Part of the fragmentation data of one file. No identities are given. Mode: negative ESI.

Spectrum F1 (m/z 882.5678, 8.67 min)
#M/Z;RA [%]
72.0998;3
78.9588;32
96.9696;100
161.1587;3
200.1326;3
215.0831;4
281.2509;3

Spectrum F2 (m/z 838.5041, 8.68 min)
#M/Z;RA [%]
204.1019;3
255.2327;38
281.2491;3
283.2646;5
305.2490;100
306.2509;3
365.4335;3
452.2823;3
476.0046;3
740.5246;18

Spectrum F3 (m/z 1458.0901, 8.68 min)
#M/Z;RA [%]
253.2171;40
266.2684;21
279.2330;100
698.5134;90
1158.0605;20

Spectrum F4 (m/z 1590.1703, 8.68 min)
#M/Z;RA [%]
207.7195;3
241.9232;3
255.2337;15
281.2487;100
394.7524;3
432.8061;3
494.5446;4
744.5562;34
770.5717;35
1559.4177;4

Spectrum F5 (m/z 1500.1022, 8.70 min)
#M/Z;RA [%]
255.2321;53
305.2491;100
309.1454;9
323.8402;9
346.3771;10
505.2647;9
571.7075;10
633.4688;8
740.5222;17
1431.4060;11

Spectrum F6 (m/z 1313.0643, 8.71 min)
#M/Z;RA [%]
92.9750;12
281.2489;100
283.2635;22
318.7256;14
365.1888;14
382.3198;14
775.5474;68
776.5590;66

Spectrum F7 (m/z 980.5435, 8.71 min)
#M/Z;RA [%]
78.9587;27
96.9696;100
176.9361;17
194.9461;9
281.2481;2
882.5666;5

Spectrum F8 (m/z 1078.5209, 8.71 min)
#M/Z;RA [%]
78.9587;35
96.9696;100
132.1223;3
138.8594;3
176.9364;29
194.9467;23
281.2481;3
308.8873;3
454.4144;3
882.5641;16

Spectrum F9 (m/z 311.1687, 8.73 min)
#M/Z;RA [%]
51.8986;1
87.9993;1
183.0128;2
311.1689;100

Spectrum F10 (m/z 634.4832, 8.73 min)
#M/Z;RA [%]
78.9589;26
96.9604;25
96.9697;100
375.8347;2

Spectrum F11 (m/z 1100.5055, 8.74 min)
#M/Z;RA [%]
78.9587;30
96.9695;54
176.9370;6
198.9183;80
216.9286;100
288.7070;4
320.2703;5
907.1620;4
1047.2606;4
1071.0703;5

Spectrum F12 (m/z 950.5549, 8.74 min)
#M/Z;RA [%]
70.0916;4
78.9587;16
96.9696;100
164.9572;66
302.0208;4
329.8857;5
465.0001;4
465.8055;4

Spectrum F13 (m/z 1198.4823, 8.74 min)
#M/Z;RA [%]
96.9695;29
193.8100;5
198.9184;57
216.9284;100
225.0260;4
280.0730;5
296.8926;5
314.9064;8
432.4288;5

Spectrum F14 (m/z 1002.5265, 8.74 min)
#M/Z;RA [%]
78.9589;42
90.0835;5
96.9696;88
176.9972;5
198.9179;100
216.9285;74
379.1844;6

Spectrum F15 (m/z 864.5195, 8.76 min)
#M/Z;RA [%]
78.9586;3
140.0119;3
152.9962;3
281.2488;48
282.2529;5
283.2633;5
305.2489;100
306.2527;4
478.2923;6
766.5430;22

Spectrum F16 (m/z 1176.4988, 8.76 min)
#M/Z;RA [%]
96.9696;100
97.0982;7
98.1064;6
99.8799;7
176.9363;16
194.9463;18
531.1413;8
852.8210;9
882.5667;32

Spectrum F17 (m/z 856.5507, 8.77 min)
#M/Z;RA [%]
78.9588;29
96.9696;100
281.2485;4

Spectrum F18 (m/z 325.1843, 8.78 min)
#M/Z;RA [%]
63.0788;1
168.8486;1
240.8828;1
325.1847;100

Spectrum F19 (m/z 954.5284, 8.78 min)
#M/Z;RA [%]
78.9588;30
96.9696;100
176.9362;19
194.9466;15
574.3929;2
747.4554;2

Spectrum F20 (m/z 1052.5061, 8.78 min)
#M/Z;RA [%]
78.9587;34
96.9696;100
176.9357;19
190.1481;3
194.9466;23
221.8082;4
523.0580;3
665.1663;4
856.5472;18
929.3121;4

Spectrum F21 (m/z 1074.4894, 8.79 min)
#M/Z;RA [%]
78.9587;17
96.9695;39
198.9185;56
216.9290;100
226.1466;8

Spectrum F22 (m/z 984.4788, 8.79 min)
#M/Z;RA [%]
78.9588;9
96.9697;31
198.9185;6
216.9285;7
220.7629;6
281.2487;33
305.2495;100
326.1628;6
766.5452;45
885.6983;6

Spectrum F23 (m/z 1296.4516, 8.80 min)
#M/Z;RA [%]
96.9697;15
163.8389;7
198.9183;48
216.9283;100
314.9047;14
335.7048;9
336.2771;7
493.0667;9
588.8961;8

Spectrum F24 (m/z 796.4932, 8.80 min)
#M/Z;RA [%]
78.9587;7
208.0777;4
253.2182;29
279.2329;100
281.2484;7
403.2646;24
421.2721;8
436.2837;8
698.5141;21
709.5153;5

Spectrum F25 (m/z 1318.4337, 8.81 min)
#M/Z;RA [%]
107.8736;11
137.9097;11
158.8765;13
198.9183;16
216.9284;16
300.8657;67
318.8770;100
336.8876;71
436.1289;12
624.8002;12

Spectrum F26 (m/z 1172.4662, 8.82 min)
#M/Z;RA [%]
96.9698;18
198.9179;53
216.9283;100
314.9041;5
316.0241;5
601.7701;5
789.1459;5
889.6953;5
1007.8140;6
1035.0092;6

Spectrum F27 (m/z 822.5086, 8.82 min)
#M/Z;RA [%]
78.9586;2
96.9694;3
279.2335;30
280.2367;3
281.2486;10
305.2489;100
403.2627;3
405.2785;3
436.2853;5
724.5327;26

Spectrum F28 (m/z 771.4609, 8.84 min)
#M/Z;RA [%]
78.9588;28
152.9962;63
255.2334;100
281.2484;84
282.2516;19
333.0305;5
391.2263;35
409.2375;7
417.2418;21
673.4910;45

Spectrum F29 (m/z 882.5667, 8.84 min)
#M/Z;RA [%]
78.9588;27
96.9696;100
281.2488;3

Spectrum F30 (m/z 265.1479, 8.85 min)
#M/Z;RA [%]
65.0704;1
96.9601;30
99.9041;1
123.8929;1
265.1482;100

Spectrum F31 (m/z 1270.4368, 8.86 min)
#M/Z;RA [%]
96.9697;18
97.1307;12
198.9188;23
216.9280;100
314.9077;16
764.9030;12
789.5297;13

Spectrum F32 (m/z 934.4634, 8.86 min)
#M/Z;RA [%]
78.9587;11
96.9695;18
198.9181;16
216.9282;10
255.2326;41
281.2485;100
478.2979;3
716.5273;32
836.4841;19
903.7739;3

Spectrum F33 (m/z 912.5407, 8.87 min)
#M/Z;RA [%]
78.9586;36
152.9958;67
255.2323;13
281.2482;51
283.2642;100
307.2633;33
419.2568;36
716.5263;38
727.5322;100
814.5654;33

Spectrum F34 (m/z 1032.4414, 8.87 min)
#M/Z;RA [%]
96.9696;15
198.9184;38
216.9285;63
255.2333;29
281.2483;100
307.2635;13
716.5254;36
776.2350;11
814.5570;11
836.4870;54

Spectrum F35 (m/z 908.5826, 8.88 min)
#M/Z;RA [%]
78.9588;25
96.9697;100
139.8886;4
403.4913;4
617.5031;3

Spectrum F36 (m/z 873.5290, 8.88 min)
#M/Z;RA [%]
150.0855;12
281.2495;100
283.2639;13
285.1111;10
775.5516;54

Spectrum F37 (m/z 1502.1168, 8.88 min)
#M/Z;RA [%]
234.3957;4
255.2333;33
255.3986;4
281.2486;100
331.1137;3
332.4632;4
513.3430;3
598.8570;4
711.5358;4
716.5272;38

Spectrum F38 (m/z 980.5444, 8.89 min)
#M/Z;RA [%]
78.9587;33
96.9696;100
176.9361;19
194.9471;11
882.5646;6

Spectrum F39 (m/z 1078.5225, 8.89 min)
#M/Z;RA [%]
78.9587;35
96.9125;2
96.9696;100
176.9359;25
194.9462;22
269.9622;2
354.2230;3
487.4814;3
819.0118;2
882.5693;14

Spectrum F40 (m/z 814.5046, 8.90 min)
#M/Z;RA [%]
78.9587;12
152.9959;21
255.2332;37
281.2488;100
283.2645;41
307.2647;14
419.2572;13
437.2677;6
716.5261;22
727.5309;13

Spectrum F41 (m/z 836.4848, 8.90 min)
#M/Z;RA [%]
78.9587;3
96.9698;11
112.9666;2
140.0116;3
225.1644;2
255.2330;37
281.2490;100
283.2644;3
680.6735;3
716.5245;15

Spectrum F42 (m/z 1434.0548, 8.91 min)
#M/Z;RA [%]
255.2330;36
281.2490;100
452.2740;3
472.8082;3
550.8429;3
716.5259;52
1068.6172;3
1124.2889;3
1268.1869;3
1403.2789;3

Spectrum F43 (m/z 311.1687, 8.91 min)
#M/Z;RA [%]
51.8946;1
54.0601;1
86.0442;1
183.0127;2
311.1690;100

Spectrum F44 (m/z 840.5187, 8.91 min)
#M/Z;RA [%]
78.9586;4
140.0125;2
152.9957;7
281.2487;100
282.2521;3
309.2809;4
335.2960;8
337.3107;4
742.5411;14
753.5463;4

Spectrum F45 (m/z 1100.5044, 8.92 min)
#M/Z;RA [%]
78.9587;35
96.9695;61
198.9182;92
216.9284;100
243.1324;10
258.2726;11
346.7581;10
540.2883;10
863.9343;10
922.2072;11

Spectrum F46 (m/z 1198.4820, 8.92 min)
#M/Z;RA [%]
96.9695;38
198.9182;54
216.9295;100
314.9052;16
339.9874;11
352.6587;11
379.0904;11
669.5489;12
737.6896;12
789.4682;11

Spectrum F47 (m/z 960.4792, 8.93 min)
#M/Z;RA [%]
96.9695;17
198.9177;7
281.2489;100
566.8928;4
574.5536;4
591.2424;5
601.0583;4
742.5408;20
862.5004;19
928.8217;4

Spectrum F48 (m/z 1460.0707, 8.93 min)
#M/Z;RA [%]
255.2339;7
281.2489;100
304.2662;7
716.5236;19
742.5410;10

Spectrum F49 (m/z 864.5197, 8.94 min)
#M/Z;RA [%]
96.9697;3
140.0120;5
196.0382;4
259.2431;7
283.2644;52
303.2332;100
304.2366;4
305.2488;4
480.3093;7
766.5421;29

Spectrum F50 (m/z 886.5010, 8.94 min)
#M/Z;RA [%]
78.9588;5
96.9696;19
140.0117;6
221.1003;5
283.2644;68
303.2333;100
312.8297;5
512.7675;6
531.5354;6
766.5448;34

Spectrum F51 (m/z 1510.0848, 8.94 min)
#M/Z;RA [%]
140.0121;5
174.0521;3
281.2489;100
283.2639;32
303.2331;60
305.2488;4
320.2750;4
731.6160;4
742.5407;24
766.5418;31

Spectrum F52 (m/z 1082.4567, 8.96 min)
#M/Z;RA [%]
78.9585;9
96.9697;39
198.9190;15
216.9290;54
283.2646;36
303.2325;100
519.3421;10
766.5398;72
809.6001;9
886.5053;77

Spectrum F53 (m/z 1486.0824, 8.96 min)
#M/Z;RA [%]
208.9257;2
281.2488;100
303.2349;3
742.5421;28
896.9388;2
1406.6354;2

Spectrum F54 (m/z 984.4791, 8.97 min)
#M/Z;RA [%]
78.9588;8
96.9695;26
198.9181;16
216.9276;6
259.2411;4
283.2639;50
303.2335;100
480.3120;5
766.5456;45
886.4976;22

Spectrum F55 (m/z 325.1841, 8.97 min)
#M/Z;RA [%]
52.2590;1
56.3528;1
75.5573;1
131.6605;2
174.5631;1
183.0125;3
259.2669;2
325.1847;100

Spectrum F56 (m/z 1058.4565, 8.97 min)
#M/Z;RA [%]
78.9591;6
96.9697;23
193.7831;5
198.9183;20
216.9284;28
281.2488;100
534.6838;6
742.5414;26
862.5035;55
1050.4152;5

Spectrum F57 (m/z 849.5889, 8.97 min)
#M/Z;RA [%]
78.9588;12
241.0118;31
281.2495;78
297.3282;9
305.2482;38
306.2526;15
405.2780;52
567.3303;14
756.5295;11
849.5920;100

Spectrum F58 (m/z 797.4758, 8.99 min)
#M/Z;RA [%]
78.9586;19
90.0966;9
139.0678;7
152.9959;42
281.2487;100
417.2424;40
435.2466;12
699.5054;19

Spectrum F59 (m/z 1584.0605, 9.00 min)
#M/Z;RA [%]
281.2484;100
282.2520;29
360.9492;5
445.0162;5
559.7286;6
742.5404;41
743.5429;33
1284.0486;7
1404.2709;7
1490.0950;7

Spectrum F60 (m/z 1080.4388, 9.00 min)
#M/Z;RA [%]
78.9586;28
96.9698;45
198.9175;11
216.9293;9
265.1746;8
281.2494;100
300.8647;9
737.4835;8
742.5424;39
964.4493;12

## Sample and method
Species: Homo sapiens
Instrument: Thermo Q Exactive Orbitrap
Extract: butanol-methanol (1:1)
Strain: LNCaP AI
Material: LNCaP AI cells
Method: negative polarity, reversed-phase C18
Run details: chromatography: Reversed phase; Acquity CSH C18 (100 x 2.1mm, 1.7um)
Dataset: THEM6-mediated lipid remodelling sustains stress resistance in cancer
